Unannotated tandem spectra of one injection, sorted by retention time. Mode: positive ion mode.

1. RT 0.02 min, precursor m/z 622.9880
**+ (below 10%)** 478.990, 457.981, 395.964, 353.954, 351.959, 331.954, 329.959, 291.937, 289.943
**++ (10-30%)** 558.017, 541.008, 475.993, 455.987, 415.972, 413.977, 393.970
**+++ (above 30% of base peak)** 540.006, 477.988

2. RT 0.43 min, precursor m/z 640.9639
**+++ (above 30% of base peak)** 602.018, 595.990, 550.702, 479.860, 479.783, 440.411, 314.964

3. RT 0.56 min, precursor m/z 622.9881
**+ (below 10%)** 478.990, 457.982, 395.963, 353.955, 351.960, 329.958, 311.947, 289.943, 287.945
**++ (10-30%)** 541.006, 475.993, 455.986, 415.972, 413.975, 393.970, 331.954
**+++ (above 30% of base peak)** 558.016, 540.005, 477.988

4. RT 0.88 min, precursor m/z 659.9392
**+ (below 10%)** 411.879, 406.905, 363.831, 362.927, 320.874, 288.935, 275.898, 234.881, 230.923, 106.911
**++ (10-30%)** 446.884, 430.918, 378.896, 304.890, 244.927, 190.914, 174.942, 158.963, 122.923
**+++ (above 30% of base peak)** 258.903, 242.927, 226.953

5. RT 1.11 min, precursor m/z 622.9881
**+ (below 10%)** 478.990, 371.965, 351.960, 331.952, 289.948, 287.948
**++ (10-30%)** 541.007, 475.994, 455.986, 415.973, 413.977, 393.968
**+++ (above 30% of base peak)** 558.017, 540.006, 477.990

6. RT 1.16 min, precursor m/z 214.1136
**+ (below 10%)** 196.935, 195.904, 186.939, 185.010, 155.146, 139.938, 132.936, 131.925, 130.987, 128.088, 126.056, 114.042, 109.079, 97.957
**++ (10-30%)** 202.967, 184.956, 166.946, 156.084, 113.036
**+++ (above 30% of base peak)** 155.081, 127.086, 98.060

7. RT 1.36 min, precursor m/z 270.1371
**+ (below 10%)** 258.974, 214.119, 209.121, 203.964, 195.133, 193.103, 185.105, 160.089, 144.068, 137.107, 136.058, 128.101, 125.075, 124.080, 120.080
**++ (10-30%)** 212.116, 210.123, 165.104, 148.074, 141.064
**+++ (above 30% of base peak)** 211.107, 183.112

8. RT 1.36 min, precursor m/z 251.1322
**+ (below 10%)** 234.118, 224.159, 207.129, 206.130, 194.132, 190.128, 185.087, 179.135, 167.119, 166.062, 161.106, 138.063, 123.087, 122.071, 121.041, 111.071, 110.116
**++ (10-30%)** 223.154, 125.070
**+++ (above 30% of base peak)** 195.112, 178.133, 110.071

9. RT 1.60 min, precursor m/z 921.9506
**+++ (above 30% of base peak)** 789.987, 729.596, 695.455, 693.852, 684.618, 622.046, 315.880

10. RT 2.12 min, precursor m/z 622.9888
**+ (below 10%)** 478.989, 457.984, 395.967, 353.953, 351.958, 289.944
**++ (10-30%)** 541.008, 475.993, 455.986, 415.972, 413.977, 393.969, 331.952
**+++ (above 30% of base peak)** 558.015, 540.005, 477.988

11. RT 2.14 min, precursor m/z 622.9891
**+ (below 10%)** 478.991, 457.981, 395.964, 373.962, 353.957, 351.960, 329.958, 291.937, 289.942
**++ (10-30%)** 541.006, 475.994, 455.989, 415.972, 413.975, 393.970, 331.953
**+++ (above 30% of base peak)** 558.017, 540.005, 477.990

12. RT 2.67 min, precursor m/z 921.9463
**+++ (above 30% of base peak)** 775.680, 703.736, 678.965, 630.633, 504.896, 251.922

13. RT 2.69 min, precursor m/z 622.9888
**+ (below 10%)** 478.991, 457.982, 353.955, 351.958, 309.951, 289.943
**++ (10-30%)** 541.006, 475.993, 455.986, 415.974, 413.976, 393.971, 331.954
**+++ (above 30% of base peak)** 558.016, 540.005, 477.989

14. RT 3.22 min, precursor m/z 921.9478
**+++ (above 30% of base peak)** 823.671, 631.744, 566.946, 487.930, 320.858, 306.878, 149.020, 132.995

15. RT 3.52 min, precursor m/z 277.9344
**+ (below 10%)** 266.948, 261.110, 257.900, 236.908, 226.915, 223.968, 213.907, 210.926, 209.900, 208.858, 202.972, 195.142, 174.952, 166.013, 163.970, 140.985
**++ (10-30%)** 264.935, 244.920, 208.908
**+++ (above 30% of base peak)** 262.934

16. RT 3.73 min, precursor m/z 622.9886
**+ (below 10%)** 478.988, 457.984, 395.964, 373.960, 353.957, 351.959, 331.953, 291.936, 289.943
**++ (10-30%)** 558.018, 541.011, 475.992, 455.986, 415.973, 413.977, 393.971
**+++ (above 30% of base peak)** 540.007, 477.988

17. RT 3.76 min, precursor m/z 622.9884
**+ (below 10%)** 559.019, 478.985, 457.983, 395.965, 353.955, 351.961, 289.946
**++ (10-30%)** 541.008, 475.993, 455.987, 415.973, 413.977, 393.970, 331.954
**+++ (above 30% of base peak)** 558.017, 540.006, 477.988

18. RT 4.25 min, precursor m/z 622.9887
**+ (below 10%)** 559.018, 478.985, 457.982, 395.963, 353.954, 352.945, 351.960, 331.953, 329.960, 289.942
**++ (10-30%)** 541.007, 475.992, 455.989, 415.971, 413.977, 393.971
**+++ (above 30% of base peak)** 558.018, 540.005, 477.989

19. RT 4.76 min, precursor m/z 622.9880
**+ (below 10%)** 457.983, 411.982, 373.964, 353.955, 351.959, 329.955, 311.945, 309.949, 289.943, 287.945, 245.936, 125.992
**++ (10-30%)** 541.007, 475.993, 455.986, 415.971, 413.975, 393.970, 331.952
**+++ (above 30% of base peak)** 558.018, 540.005, 477.987

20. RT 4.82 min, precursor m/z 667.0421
**+ (below 10%)** 477.987, 476.007, 421.233
**++ (10-30%)** 623.032, 540.003
**+++ (above 30% of base peak)** 622.028

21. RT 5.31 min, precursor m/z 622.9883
**+ (below 10%)** 478.990, 457.982, 395.966, 373.964, 353.955, 351.960, 291.937, 290.928, 289.941, 287.948, 269.935
**++ (10-30%)** 541.010, 475.991, 455.987, 415.973, 413.974, 393.971, 331.954
**+++ (above 30% of base peak)** 558.016, 540.006, 477.988

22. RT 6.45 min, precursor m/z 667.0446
**+ (below 10%)** 625.036, 621.860, 477.988, 453.364, 436.853, 433.904, 353.962, 181.022
**++ (10-30%)** 623.034, 540.011
**+++ (above 30% of base peak)** 622.029

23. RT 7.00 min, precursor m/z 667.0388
**+ (below 10%)** 640.115, 623.811, 530.276, 477.988, 475.989, 415.968, 393.968, 353.956, 336.953, 316.824, 291.940, 125.990
**++ (10-30%)** 623.030, 540.004
**+++ (above 30% of base peak)** 622.030

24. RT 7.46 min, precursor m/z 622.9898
**+ (below 10%)** 559.018, 478.992, 457.983, 395.967, 353.953, 351.959, 329.959, 291.937, 289.942, 287.946, 269.937
**++ (10-30%)** 541.009, 475.993, 455.986, 415.972, 413.976, 393.970, 331.953
**+++ (above 30% of base peak)** 558.017, 540.006, 477.990

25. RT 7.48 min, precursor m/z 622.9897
**+ (below 10%)** 559.020, 457.983, 391.973, 373.962, 353.955, 351.959, 329.957, 291.940, 290.925, 289.942, 287.947, 125.990
**++ (10-30%)** 541.009, 475.993, 455.987, 415.971, 413.977, 393.971, 331.953
**+++ (above 30% of base peak)** 558.016, 540.005, 477.989

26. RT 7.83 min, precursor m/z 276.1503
**+ (below 10%)** 261.959, 241.964, 226.908, 205.944, 157.075, 120.081
**++ (10-30%)** 262.934, 259.970, 259.140, 244.924, 242.942, 225.936, 224.932, 208.900, 207.929, 204.942, 186.128, 175.085
**+++ (above 30% of base peak)** 260.955, 258.976, 240.964, 222.954

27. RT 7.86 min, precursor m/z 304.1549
**+ (below 10%)** 287.151, 262.155, 259.156, 244.154, 218.136, 216.148, 209.126, 172.112, 125.071
**++ (10-30%)** 246.132, 200.109, 175.086, 120.081, 98.060
**+++ (above 30% of base peak)** 245.128, 217.132

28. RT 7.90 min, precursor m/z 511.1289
**+ (below 10%)** 436.223, 370.124, 360.137, 359.257, 344.076, 340.115, 339.104, 330.113, 321.890, 307.120, 305.092, 270.175, 269.079, 252.110, 225.116, 221.092, 220.977, 211.142, 204.080
**++ (10-30%)** 268.078, 203.077
**+++ (above 30% of base peak)** 267.075

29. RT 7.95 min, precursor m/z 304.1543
**+ (below 10%)** 278.947, 252.921, 252.056, 244.146, 237.116, 226.151, 216.155, 209.127, 201.111, 171.075, 144.086, 138.124, 121.086, 116.038, 98.057
**++ (10-30%)** 246.127, 218.136, 200.106, 175.084, 120.083
**+++ (above 30% of base peak)** 245.127, 217.131

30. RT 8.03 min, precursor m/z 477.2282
**+ (below 10%)** 475.250, 434.199, 415.193, 386.197, 337.130, 276.162, 237.111, 219.108, 217.082, 209.110, 194.127, 192.112, 191.108, 174.099, 167.995, 163.113, 110.067
**++ (10-30%)** 433.206, 418.184, 414.201
**+++ (above 30% of base peak)** 432.204, 294.168

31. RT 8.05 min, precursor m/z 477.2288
**+ (below 10%)** 475.238, 434.205, 398.022, 386.198, 357.144, 278.059, 277.153, 258.154, 251.126, 237.110, 201.114, 191.103, 162.122, 148.117, 145.102, 129.105, 104.994
**++ (10-30%)** 433.204, 414.193, 295.167
**+++ (above 30% of base peak)** 432.204, 294.168

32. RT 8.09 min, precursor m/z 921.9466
**+++ (above 30% of base peak)** 820.224, 797.438, 750.621, 742.304, 709.991, 678.962, 643.998, 622.016, 605.961, 602.030, 598.121, 529.846, 491.173, 477.554, 456.212, 415.101, 359.147, 325.135, 299.100, 237.112, 212.104, 190.058

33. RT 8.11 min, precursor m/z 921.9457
**+++ (above 30% of base peak)** 732.893, 731.936, 717.992, 716.169, 692.394, 676.857, 671.278, 660.046, 657.276, 656.105, 640.458, 633.312, 622.027, 614.401, 599.140, 536.194, 533.189, 366.166, 259.056, 250.112, 237.119, 228.143

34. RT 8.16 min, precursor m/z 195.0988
**+ (below 10%)** 192.068, 176.981, 166.070, 165.097, 159.039, 154.077, 152.114, 151.128, 146.938, 141.068, 140.961, 136.043, 135.041, 128.049, 119.087, 112.013, 107.048, 101.086, 99.063, 98.012
**++ (10-30%)** 146.060
**+++ (above 30% of base peak)** 98.060

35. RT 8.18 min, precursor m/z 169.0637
**+ (below 10%)** 167.059, 152.045, 151.024, 150.966, 149.047, 143.067, 142.091, 141.059, 133.908, 133.013, 116.056, 114.975, 110.069
**+++ (above 30% of base peak)** 142.065, 115.053

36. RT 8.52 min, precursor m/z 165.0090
**++ (10-30%)** 156.999, 139.123, 133.048, 105.060, 105.044
**+++ (above 30% of base peak)** 151.024, 134.943, 133.012

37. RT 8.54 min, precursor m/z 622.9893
**+ (below 10%)** 559.024, 478.987, 457.981, 416.964, 395.968, 353.955, 351.959, 333.950, 290.928, 289.941, 269.937, 247.931
**++ (10-30%)** 541.012, 475.993, 455.988, 415.972, 413.976, 393.971, 331.954
**+++ (above 30% of base peak)** 558.016, 540.005, 477.990

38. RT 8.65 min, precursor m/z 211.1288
**+ (below 10%)** 184.154, 166.124, 165.079, 156.082, 155.152, 155.076, 153.139, 139.132, 137.069, 135.028, 127.084, 126.076, 120.046, 110.062, 96.083
**++ (10-30%)** 194.116, 183.148, 153.065, 114.090
**+++ (above 30% of base peak)** 154.073, 138.128

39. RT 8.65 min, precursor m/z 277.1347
**+ (below 10%)** 249.163, 242.935, 232.132, 209.140, 204.088, 148.072, 146.072, 145.071, 139.016, 113.030, 112.039, 100.077
**++ (10-30%)** 262.938, 240.968, 204.139, 171.114, 160.087, 121.073, 119.052, 114.046, 107.049
**+++ (above 30% of base peak)** 136.074

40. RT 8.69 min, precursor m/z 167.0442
**+ (below 10%)** 153.021, 152.079, 134.091, 134.011, 132.872, 117.935, 103.051, 96.047
**++ (10-30%)** 152.028, 133.015
**+++ (above 30% of base peak)** 151.023

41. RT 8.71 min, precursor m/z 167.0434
**++ (10-30%)** 161.015, 158.980, 153.035, 152.093, 152.021, 148.092, 140.114, 135.044, 135.010, 134.011, 133.012, 132.962
**+++ (above 30% of base peak)** 151.024

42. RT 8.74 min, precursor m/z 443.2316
**+ (below 10%)** 252.141, 241.046, 234.125, 231.113, 225.124, 213.154, 212.142, 198.131, 186.049, 183.153, 175.061, 168.136, 155.124, 150.063, 127.084, 112.007, 104.054
**++ (10-30%)** 184.117
**+++ (above 30% of base peak)** 251.136, 233.127, 211.143, 183.113

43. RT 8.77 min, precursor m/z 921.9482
**+++ (above 30% of base peak)** 872.832, 752.074, 654.881, 622.037, 615.029, 603.940, 562.403, 528.982, 484.184, 462.168, 450.987, 434.462, 432.958, 399.057, 364.089, 301.148, 286.140, 276.949, 233.123, 193.056, 170.116, 140.065

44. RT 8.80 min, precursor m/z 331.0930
**+ (below 10%)** 293.895, 286.919, 268.091, 264.093, 166.128, 136.011
**++ (10-30%)** 324.098, 300.744, 295.102, 283.074, 267.096, 227.206, 221.110, 187.066, 169.056, 120.086
**+++ (above 30% of base peak)** 319.096, 313.105, 303.122, 301.085, 285.114, 245.126

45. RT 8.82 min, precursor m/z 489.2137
**+ (below 10%)** 211.144, 154.073
**++ (10-30%)** 246.130, 217.131, 120.081
**+++ (above 30% of base peak)** 245.128

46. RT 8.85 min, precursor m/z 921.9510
**++ (10-30%)** 863.740, 565.971, 523.302, 319.089, 247.088
**+++ (above 30% of base peak)** 693.875, 549.519, 498.994, 449.145, 421.222, 420.036, 405.047, 402.058, 401.036, 333.127, 323.079, 307.121, 306.119, 267.115, 233.129, 211.139, 178.050

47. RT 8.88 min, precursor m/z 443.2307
**+ (below 10%)** 303.122, 295.118, 285.112, 255.023, 252.134, 249.091, 243.260, 239.118, 235.025, 220.099, 212.141, 201.103, 149.023
**++ (10-30%)** 234.130, 211.142
**+++ (above 30% of base peak)** 251.135, 233.126

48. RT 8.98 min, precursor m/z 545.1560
**+ (below 10%)** 492.903, 488.137, 400.092, 391.342, 379.657, 373.056, 339.063, 319.085, 306.145, 296.137, 283.073, 280.131, 245.131, 237.132, 189.083, 165.050, 160.073, 150.008, 146.068
**++ (10-30%)** 276.114
**+++ (above 30% of base peak)** 302.075, 301.074

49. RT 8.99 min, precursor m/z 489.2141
**+ (below 10%)** 445.344, 444.341, 408.070, 385.322, 347.075, 323.048, 268.041, 250.047, 249.108, 218.135, 188.078, 169.040, 160.072, 154.071, 144.099, 140.107
**++ (10-30%)** 301.086, 246.129, 217.133, 121.083, 120.081
**+++ (above 30% of base peak)** 245.127

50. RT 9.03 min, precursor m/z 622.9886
**+ (below 10%)** 559.020, 478.985, 457.983, 351.962, 333.949, 290.929, 289.944
**++ (10-30%)** 541.008, 475.992, 455.988, 415.972, 413.976, 393.972, 331.954
**+++ (above 30% of base peak)** 558.017, 540.005, 477.989

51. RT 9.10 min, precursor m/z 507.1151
**+ (below 10%)** 493.938, 422.209, 407.070, 374.180, 359.247, 350.970, 342.089, 335.080, 332.093, 298.048, 290.095, 280.082, 263.072, 252.207, 244.093, 209.020, 185.088, 119.087, 101.062
**++ (10-30%)** 283.078
**+++ (above 30% of base peak)** 266.072, 265.069

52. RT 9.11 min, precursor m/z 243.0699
**+ (below 10%)** 225.074, 201.080, 190.098, 182.072, 171.076, 157.063, 130.066, 103.056
**++ (10-30%)** 217.079, 200.081, 199.069, 173.088, 170.070, 145.076
**+++ (above 30% of base peak)** 216.076, 198.066, 172.086

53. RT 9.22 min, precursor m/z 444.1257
**++ (10-30%)** 427.144, 426.139, 399.159, 397.153, 370.076, 353.952, 345.673, 342.080, 315.020, 312.164, 267.133, 266.083, 264.960, 245.138, 241.125, 197.123, 192.149, 155.127, 112.993
**+++ (above 30% of base peak)** 314.095, 302.119, 301.119

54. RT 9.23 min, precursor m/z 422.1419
**+ (below 10%)** 404.168, 393.194, 388.774, 353.960, 289.096, 262.126, 248.076, 247.983, 247.930, 247.134, 192.103, 185.118, 159.065, 153.966, 145.043, 144.182, 132.045, 118.029, 114.040
**++ (10-30%)** 261.118, 149.074
**+++ (above 30% of base peak)** 144.044

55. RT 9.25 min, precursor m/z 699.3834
**+++ (above 30% of base peak)** 681.429, 634.657, 622.046, 554.832, 503.018, 493.254, 490.462, 456.168, 444.830, 333.197, 331.198, 320.131, 288.074, 283.099, 280.178, 272.146, 253.173, 244.143, 175.118, 159.095, 157.118, 149.107

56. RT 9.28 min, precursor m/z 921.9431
**+++ (above 30% of base peak)** 908.909, 843.648, 783.206, 745.131, 656.040, 649.977, 631.609, 623.229, 621.253, 615.148, 610.952, 606.002, 570.328, 554.995, 488.899, 469.701, 355.922, 301.081, 236.104, 199.978, 186.936, 170.079

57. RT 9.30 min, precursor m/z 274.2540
**+ (below 10%)** 272.236, 256.201, 227.134, 213.115, 190.162, 162.043, 145.056, 144.075, 122.104, 121.034, 118.065, 112.111
**++ (10-30%)** 257.266, 230.248, 212.237, 106.088, 102.092
**+++ (above 30% of base peak)** 256.264

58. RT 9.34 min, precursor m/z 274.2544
**+ (below 10%)** 258.262, 258.085, 254.909, 232.107, 231.244, 219.047, 214.089, 190.065, 176.117, 163.090, 143.060
**++ (10-30%)** 230.242, 214.160, 191.147, 170.916, 165.076, 161.001, 145.080, 101.062
**+++ (above 30% of base peak)** 257.263, 256.264, 106.087

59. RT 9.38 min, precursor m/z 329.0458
**+ (below 10%)** 311.058, 230.039, 225.976, 215.018, 205.038, 201.005, 197.980, 197.010, 187.028, 183.033, 179.004, 175.007, 170.028, 165.001, 152.013, 132.998
**++ (10-30%)** 247.047, 211.027, 193.018, 169.013, 151.010
**+++ (above 30% of base peak)** 229.039

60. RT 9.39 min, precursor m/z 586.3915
**+ (below 10%)** 584.404, 558.017, 528.263, 470.115, 364.099, 350.102, 343.821, 335.294, 332.096, 312.055, 300.179, 238.140, 237.136, 207.127, 186.059, 183.062, 167.142, 110.068
**++ (10-30%)** 570.405, 569.401, 236.120
**+++ (above 30% of base peak)** 235.117

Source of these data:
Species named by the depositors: Colostethus panamansis
Instrument: maXis
Extract: ethyl acetate
Setting: dorsal skin
Medium: R2A broth
Study: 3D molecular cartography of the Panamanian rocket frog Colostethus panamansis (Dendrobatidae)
